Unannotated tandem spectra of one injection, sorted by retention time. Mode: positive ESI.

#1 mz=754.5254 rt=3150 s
{"peakList": [[571.461,999],[146.980,894],[695.452,687],[754.525,462],[549.480,416],[184.071,103]]}

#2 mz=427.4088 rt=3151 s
{"peakList": [[269.137,999],[409.452,830],[287.208,735],[427.415,648],[129.048,301],[337.383,227],[335.411,210],[308.857,158],[97.121,151],[167.175,130],[153.114,124],[181.203,123],[313.294,114],[334.181,113],[242.221,102],[391.684,92],[301.158,86],[315.288,85],[410.302,82],[351.257,76],[397.168,74],[99.136,73],[275.304,68],[195.135,65],[253.076,55],[94.936,51],[357.372,50],[265.327,48]]}

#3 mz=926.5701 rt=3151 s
{"peakList": [[283.044,999],[666.583,867],[908.526,584],[909.481,328],[732.746,295],[667.592,272],[867.764,267],[764.813,230],[584.198,213],[614.427,183],[572.677,165],[628.896,161],[560.417,156],[450.290,154],[882.735,139],[864.709,138],[265.014,132],[291.187,127],[765.589,123],[277.109,123],[742.091,120],[270.155,112],[672.502,106],[639.508,106],[852.359,103],[786.654,102],[387.081,101],[550.606,99]]}

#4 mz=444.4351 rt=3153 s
{"peakList": [[282.295,999],[426.438,288],[202.093,261],[388.177,256],[429.269,237],[436.354,207],[347.278,181],[376.026,174],[310.268,172],[369.369,89],[398.268,75],[180.969,47]]}

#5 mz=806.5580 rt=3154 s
{"peakList": [[184.027,999],[806.547,155],[747.543,112],[626.730,81]]}

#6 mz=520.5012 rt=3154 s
{"peakList": [[264.265,999],[282.275,215],[252.265,126],[502.491,36]]}

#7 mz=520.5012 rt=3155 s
{"peakList": [[502.527,999],[264.248,979],[282.331,319],[490.593,318],[503.238,89],[256.306,81],[247.307,59]]}

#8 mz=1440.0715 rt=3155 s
{"peakList": [[733.616,999],[707.606,870],[706.613,809],[732.609,763],[734.600,265],[708.581,192],[747.611,129],[916.713,123],[721.552,118],[746.599,109],[720.557,96],[1380.092,72],[917.611,58],[1381.146,53],[890.640,49],[915.631,40],[889.715,35],[748.710,35]]}

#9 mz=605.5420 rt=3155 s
{"peakList": [[95.084,999],[605.543,965],[109.100,701],[97.100,516],[123.115,373],[121.100,273],[135.115,256],[111.115,235],[265.249,154],[137.131,150],[149.130,149],[107.084,107],[93.069,103],[293.279,93],[239.233,78],[247.239,76],[151.146,70],[163.146,62],[125.131,57],[165.162,54],[267.264,47],[549.303,45],[275.270,44],[113.095,39],[493.242,34]]}

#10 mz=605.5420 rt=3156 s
{"peakList": [[293.249,999],[265.214,940],[321.262,557],[267.280,552],[349.355,440],[549.420,428],[531.656,407],[239.274,390],[275.205,184],[266.275,160],[249.285,138],[247.234,137],[165.209,130],[163.192,129],[135.129,127],[587.559,116],[209.196,77],[331.277,73],[325.172,70],[151.074,69],[149.066,67],[137.137,65],[189.071,63],[205.198,63],[532.638,61],[285.220,61],[294.272,60],[263.220,57]]}

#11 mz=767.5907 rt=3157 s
{"peakList": [[184.092,999],[708.609,200],[185.096,135],[475.425,125],[293.156,98],[693.638,95],[521.521,79],[625.598,70],[453.298,56],[677.514,55],[549.520,54],[584.536,54],[154.919,50],[341.681,44],[543.637,43],[529.737,41],[447.493,41],[401.282,33],[211.117,33]]}

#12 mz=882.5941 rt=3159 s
{"peakList": [[184.066,999],[795.649,938],[823.770,502],[863.985,357],[825.624,242],[840.756,199],[570.964,180],[742.855,169],[838.544,157],[754.685,153],[301.286,147],[449.535,142],[826.537,127],[741.463,108],[413.363,83],[822.954,81],[664.610,73],[697.675,60],[255.314,44],[720.774,34]]}

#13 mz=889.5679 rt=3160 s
{"peakList": [[629.668,999],[282.929,635],[607.723,491],[871.853,434],[829.745,313],[284.071,312],[606.794,272],[547.663,235],[285.088,233],[706.570,206],[605.481,175],[564.858,166],[325.390,157],[340.079,146],[701.533,132],[505.482,111],[667.848,108],[598.378,105],[647.529,98],[650.501,95],[628.592,95],[557.858,91],[266.054,84],[873.248,84],[770.537,81],[811.593,80],[264.888,72],[450.436,71]]}

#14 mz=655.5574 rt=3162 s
{"peakList": [[655.556,999],[95.084,514],[119.084,372],[109.100,336],[91.053,285],[105.068,275],[133.099,261],[93.069,214],[203.176,211],[97.100,180],[123.115,176],[121.100,155],[131.084,141],[107.084,135],[147.115,133],[135.115,110],[145.099,109],[117.068,102],[111.115,93],[267.264,84],[137.131,80],[161.130,77],[175.146,65],[341.300,58],[99.079,55],[149.130,50],[315.263,46],[159.114,42]]}

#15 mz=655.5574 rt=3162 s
{"peakList": [[371.328,999],[341.340,643],[297.225,255],[203.136,213],[267.253,200],[201.126,153],[315.327,150],[215.202,134],[171.137,120],[241.183,115],[353.274,106],[581.636,99],[199.192,92],[145.147,89],[325.335,88],[147.064,86],[187.151,84],[161.080,80],[255.183,80],[637.539,79],[173.091,79],[387.300,77],[159.072,74],[185.098,73],[213.201,71],[243.244,67],[175.155,66],[249.183,66]]}

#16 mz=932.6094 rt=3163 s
{"peakList": [[874.662,999],[873.740,854],[914.672,844],[287.022,640],[469.193,615],[572.341,540],[789.886,474],[913.730,413],[295.701,350],[754.490,346],[916.461,343],[792.594,313],[896.842,278],[421.209,272],[627.643,268],[676.421,264],[876.677,263],[552.511,262],[425.137,260],[553.552,252],[646.534,243],[341.171,243],[583.543,237],[708.696,224],[485.334,212],[319.256,200],[898.732,194],[308.043,169]]}

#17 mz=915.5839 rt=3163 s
{"peakList": [[184.070,999],[341.301,255],[371.290,232],[315.264,190],[655.556,159],[297.254,83],[189.163,40],[104.106,39],[389.301,35],[145.098,34]]}

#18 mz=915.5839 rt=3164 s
{"peakList": [[655.593,999],[371.419,119],[897.436,100],[732.571,71],[341.321,51],[857.697,36],[656.482,34],[898.605,33],[660.473,31]]}

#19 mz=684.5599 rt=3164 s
{"peakList": [[265.269,999],[264.265,946],[266.272,316],[253.269,123],[283.279,118],[252.265,115],[282.275,97],[506.514,51],[522.508,36],[284.282,34],[254.271,34],[504.500,33]]}

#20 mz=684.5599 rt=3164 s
{"peakList": [[504.539,999],[503.537,725],[265.211,572],[264.265,548],[502.515,288],[521.559,275],[522.580,263],[266.264,195],[505.530,144],[506.605,100],[429.097,64],[520.578,41],[445.331,36]]}

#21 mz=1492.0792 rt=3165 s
{"peakList": [[732.596,999],[760.630,935],[758.600,432],[733.661,342],[759.716,293],[774.657,156],[746.640,123],[734.675,106],[943.791,94],[772.780,59],[773.641,58],[747.646,55],[735.730,46],[1433.171,38],[916.803,38],[757.611,35],[942.871,34],[784.610,33],[785.833,33],[915.647,32],[941.752,32],[1432.207,31]]}

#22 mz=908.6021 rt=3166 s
{"peakList": [[890.607,999],[849.447,665],[891.528,583],[848.638,542],[617.634,374],[850.590,345],[431.256,336],[360.243,310],[754.764,303],[737.519,266],[388.982,259],[780.581,215],[503.346,210],[873.792,203],[866.072,199],[357.351,180],[341.153,161],[463.100,154],[430.275,153],[283.237,142],[327.146,135],[724.617,133],[649.793,129],[733.114,125],[328.996,124],[852.739,119],[499.920,119],[831.214,112]]}

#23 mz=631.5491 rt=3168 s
{"peakList": [[631.551,999],[95.084,915],[342.304,887],[109.100,625],[121.100,496],[343.307,470],[93.069,398],[135.115,368],[97.100,358],[341.300,342],[123.115,290],[107.084,283],[111.115,187],[96.088,183],[122.103,179],[94.072,149],[149.131,149],[293.279,140],[137.130,135],[206.195,129],[91.053,122],[205.192,117],[105.069,110],[265.249,109],[108.087,102],[396.315,94],[110.103,93],[136.118,91]]}

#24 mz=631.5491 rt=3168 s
{"peakList": [[342.275,999],[343.289,660],[341.306,463],[631.558,256],[293.301,76],[346.342,50],[272.286,44],[349.310,40],[613.455,40],[265.289,38],[271.291,37],[273.230,36]]}

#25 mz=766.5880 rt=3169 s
{"peakList": [[184.136,999],[707.461,169],[583.536,114],[722.490,78],[582.503,65],[513.535,45],[436.479,40],[526.489,39],[184.833,37],[748.442,36],[684.427,34],[650.369,32],[669.538,31]]}

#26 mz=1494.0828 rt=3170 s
{"peakList": [[733.619,999],[761.679,900],[760.644,836],[732.568,659],[734.612,354],[762.683,322],[759.696,204],[774.794,170],[775.833,143],[747.641,109],[735.631,97],[758.854,95],[748.592,86],[943.725,79],[944.789,58],[1434.188,56],[788.708,56],[746.708,49],[915.705,46],[786.741,39]]}

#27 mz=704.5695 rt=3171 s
{"peakList": [[184.057,999],[686.753,134],[185.109,71]]}

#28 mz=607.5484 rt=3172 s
{"peakList": [[607.548,999],[95.084,523],[109.100,379],[97.100,259],[96.088,209],[121.100,167],[110.103,160],[135.115,152],[123.115,143],[111.115,128],[98.103,113],[266.252,107],[122.103,97],[265.249,84],[136.118,78],[149.130,75],[124.118,70],[137.130,64],[112.119,63],[107.084,56],[150.134,56],[93.069,55],[248.241,54],[267.253,50],[268.268,49],[151.146,45],[138.134,36],[165.161,36]]}

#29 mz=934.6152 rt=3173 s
{"peakList": [[629.545,999],[876.639,318],[917.838,305],[534.701,155],[858.754,151],[286.931,146],[916.946,136],[787.696,126],[622.554,105],[874.648,101],[636.585,86],[292.248,79],[875.645,75],[772.888,68],[843.798,66],[915.812,60],[870.161,60],[327.255,59],[630.271,50],[552.734,50],[733.759,49],[650.568,45],[732.849,44],[288.140,41],[770.845,40],[640.493,39],[855.735,39],[567.488,37]]}

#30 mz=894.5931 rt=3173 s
{"peakList": [[835.841,999],[634.838,359],[834.758,346],[876.116,302],[876.763,251],[838.600,222],[796.511,218],[862.554,195],[658.463,186],[539.307,180],[833.646,164],[771.692,153],[711.405,147],[692.646,141],[877.874,140],[804.753,113],[628.689,104],[408.245,96],[858.878,95],[709.449,89],[314.275,87],[642.412,86],[360.162,64],[651.583,60]]}

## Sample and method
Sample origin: Homo sapiens
Instrument: LTQ Orbitrap Velos
Extract: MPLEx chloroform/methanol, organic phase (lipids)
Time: 0 h
Treatment: pandemic H1N1 influenza virus (Cal04)
Material: cultured lung cells, lipid extract
Strain: Calu-3
Method: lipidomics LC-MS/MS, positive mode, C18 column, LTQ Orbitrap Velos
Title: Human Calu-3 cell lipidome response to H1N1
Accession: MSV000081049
